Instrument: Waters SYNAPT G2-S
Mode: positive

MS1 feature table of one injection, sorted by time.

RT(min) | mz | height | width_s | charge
14.65 | 236.058 | 6.6e2 | 4 | -
14.65 | 337.087 | 4.8e2 | 7 | -
14.66 | 685.184 | 4.7e2 | 3 | -
14.66 | 448.038 | 3.9e2 | 6 | -
14.67 | 269.111 | 4.9e2 | 7 | -
14.67 | 132.015 | 4.5e2 | 3 | -
14.67 | 364.797 | 3.7e2 | 7 | -
14.70 | 497.047 | 5.4e2 | 6 | -
14.70 | 324.191 | 4.6e2 | 1 | -
14.71 | 136.009 | 5.4e2 | 6 | -
14.72 | 684.195 | 4.6e2 | 1 | -
14.72 | 611.171 | 3.8e2 | 6 | -
14.72 | 385.801 | 4.2e2 | 1 | -
14.74 | 173.059 | 3.8e2 | 7 | -
14.74 | 448.041 | 5.6e2 | 1 | -
14.74 | 417.057 | 4.8e2 | 1 | -
14.75 | 497.044 | 4.4e2 | 3 | -
14.75 | 760.206 | 4.0e2 | 3 | -
14.75 | 342.759 | 3.8e2 | 4 | -
14.79 | 269.110 | 5.1e2 | 2 | -
14.79 | 334.331 | 4.1e2 | 2 | -
14.79 | 178.057 | 5.7e2 | 6 | -
14.79 | 137.005 | 4.3e2 | 3 | -
14.80 | 337.091 | 5.9e2 | 3 | -
14.82 | 361.086 | 9.0e2 | 12 | -
14.82 | 349.105 | 7.4e2 | 7 | -
14.82 | 147.045 | 4.9e2 | 8 | -
14.83 | 384.255 | 4.3e2 | 6 | -
14.83 | 238.022 | 3.7e2 | 4 | -
14.84 | 104.998 | 7.2e2 | 4 | -
14.84 | 295.125 | 3.9e2 | 5 | -
14.85 | 685.186 | 5.0e2 | 7 | -
14.86 | 337.091 | 4.9e2 | 2 | -
14.86 | 686.188 | 4.6e2 | 9 | 1
14.87 | 156.959 | 3.7e2 | 7 | -
14.88 | 255.030 | 3.8e2 | 2 | -
14.88 | 364.797 | 3.8e2 | 2 | -
14.88 | 341.214 | 5.9e2 | 3 | -
14.89 | 113.004 | 6.0e2 | 3 | -
14.89 | 364.280 | 4.1e2 | 7 | -
14.92 | 470.339 | 3.9e2 | 4 | -
14.92 | 263.100 | 8.6e2 | 7 | -
14.93 | 361.084 | 4.9e2 | 1 | -
14.94 | 354.162 | 7.9e2 | 7 | -
14.94 | 251.032 | 7.6e2 | 4 | -
14.94 | 686.189 | 4.0e2 | 3 | -
14.95 | 758.205 | 6.3e2 | 6 | -
14.95 | 278.715 | 4.3e2 | 1 | -
14.96 | 279.131 | 5.0e2 | 5 | 1
14.96 | 132.014 | 3.8e2 | 2 | -
14.96 | 298.172 | 4.8e2 | 9 | -
14.96 | 343.277 | 4.3e2 | 3 | -
14.97 | 133.029 | 7.5e2 | 6 | -
14.97 | 136.009 | 6.6e2 | 3 | -
14.97 | 300.236 | 4.8e2 | 1 | 2
14.97 | 427.301 | 3.9e2 | 2 | -
14.97 | 119.013 | 8.3e2 | 3 | -
14.97 | 92.999 | 7.2e2 | 5 | -
14.97 | 686.184 | 4.1e2 | 7 | -
14.97 | 161.048 | 5.1e2 | 1 | -
14.99 | 342.758 | 4.1e2 | 2 | -
14.99 | 178.056 | 5.5e2 | 8 | -
15.00 | 324.188 | 4.7e2 | 6 | -
15.00 | 347.173 | 4.1e2 | 2 | -
15.00 | 448.045 | 3.9e2 | 4 | -
15.02 | 364.795 | 3.9e2 | 4 | -
15.03 | 497.052 | 5.9e2 | 6 | -
15.03 | 249.071 | 8.4e2 | 9 | -
15.03 | 161.048 | 3.8e2 | 5 | -
15.03 | 444.047 | 6.9e2 | 5 | -
15.03 | 236.060 | 4.9e2 | 3 | -
15.04 | 300.233 | 6.4e2 | 3 | -
15.04 | 236.058 | 6.0e2 | 8 | -
15.04 | 278.713 | 4.6e2 | 1 | -
15.05 | 321.755 | 5.7e2 | 2 | -
15.05 | 257.192 | 3.8e2 | 2 | -
15.06 | 367.230 | 3.8e2 | 1 | -
15.06 | 324.189 | 4.8e2 | 4 | -
15.06 | 361.356 | 3.9e2 | 1 | -
15.07 | 758.198 | 4.0e2 | 3 | -
15.07 | 758.206 | 6.2e2 | 11 | -
15.07 | 610.170 | 5.8e2 | 7 | -
15.08 | 384.255 | 5.1e2 | 8 | -
15.08 | 212.091 | 6.3e2 | 8 | -
15.08 | 760.195 | 3.8e2 | 2 | -
15.09 | 81.069 | 4.8e2 | 3 | -
15.10 | 156.959 | 3.8e2 | 5 | -
15.11 | 385.800 | 4.0e2 | 2 | -
15.11 | 161.049 | 5.0e2 | 5 | -
15.11 | 342.760 | 4.5e2 | 3 | -
15.14 | 343.275 | 4.7e2 | 8 | -
15.17 | 262.055 | 5.1e2 | 3 | -
15.17 | 513.379 | 3.7e2 | 5 | -
15.18 | 238.022 | 4.3e2 | 3 | -
15.18 | 386.305 | 4.0e2 | 1 | -
15.18 | 536.155 | 4.1e2 | 3 | -
15.19 | 427.297 | 4.6e2 | 1 | -
15.19 | 324.189 | 4.2e2 | 9 | -
15.20 | 103.019 | 7.7e2 | 5 | -
15.21 | 147.045 | 5.4e2 | 1 | -
